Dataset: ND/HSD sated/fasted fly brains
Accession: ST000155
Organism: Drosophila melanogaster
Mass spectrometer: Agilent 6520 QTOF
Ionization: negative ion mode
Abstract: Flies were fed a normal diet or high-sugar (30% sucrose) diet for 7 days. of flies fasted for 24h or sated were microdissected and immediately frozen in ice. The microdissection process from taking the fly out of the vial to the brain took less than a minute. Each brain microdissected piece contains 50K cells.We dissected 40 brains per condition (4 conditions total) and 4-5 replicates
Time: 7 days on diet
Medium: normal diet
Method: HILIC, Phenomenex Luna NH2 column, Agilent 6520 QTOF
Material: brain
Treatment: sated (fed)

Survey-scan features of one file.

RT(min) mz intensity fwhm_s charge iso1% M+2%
20.79 364.890 6.9e2 14 - - -
20.80 208.935 2.0e3 36 - - -
20.80 471.212 9.4e2 10 - - -
20.80 188.902 7.0e2 9 - - -
20.80 152.931 6.9e2 16 - - -
20.82 137.937 1.5e3 8 - - -
20.82 114.927 1.3e3 17 - - -
20.82 150.939 1.1e3 47 - - -
20.82 212.911 9.5e2 7 - - -
20.84 192.903 2.0e3 38 - - -
20.84 440.871 1.4e3 46 - - -
20.84 167.025 1.0e3 19 - - -
20.84 372.860 9.5e2 8 - - -
20.84 380.904 8.7e2 8 - - -
20.84 332.109 8.1e2 13 - - -
20.84 176.978 8.1e2 14 - - -
20.85 275.090 2.2e3 10 - - -
20.85 288.912 1.4e3 19 - - -
20.85 214.914 1.2e3 7 - - -
20.85 330.901 1.2e3 17 - - -
20.85 248.973 1.1e3 8 - - -
20.85 354.854 9.6e2 18 - - -
20.85 358.878 8.8e2 22 - - -
20.85 247.057 8.2e2 9 - - -
20.85 208.067 8.1e2 14 - - -
20.85 984.010 7.6e2 8 - - -
20.85 432.830 7.1e2 62 - - -
20.87 414.872 1.5e3 29 1 35 46
20.87 445.193 1.2e3 12 1 37 -
20.87 255.232 1.1e3 23 - - -
20.87 259.922 9.7e2 30 - - -
20.87 578.816 9.4e2 42 1 57 -
20.87 311.903 9.1e2 54 - - -
20.87 318.889 9.0e2 14 - - -
20.87 416.958 8.2e2 21 - - -
20.87 254.960 8.2e2 10 - - -
20.87 59.015 7.6e2 27 - - -
20.87 691.974 7.3e2 39 - - -
20.87 94.982 7.3e2 46 - - -
20.87 329.033 7.2e2 17 - - -
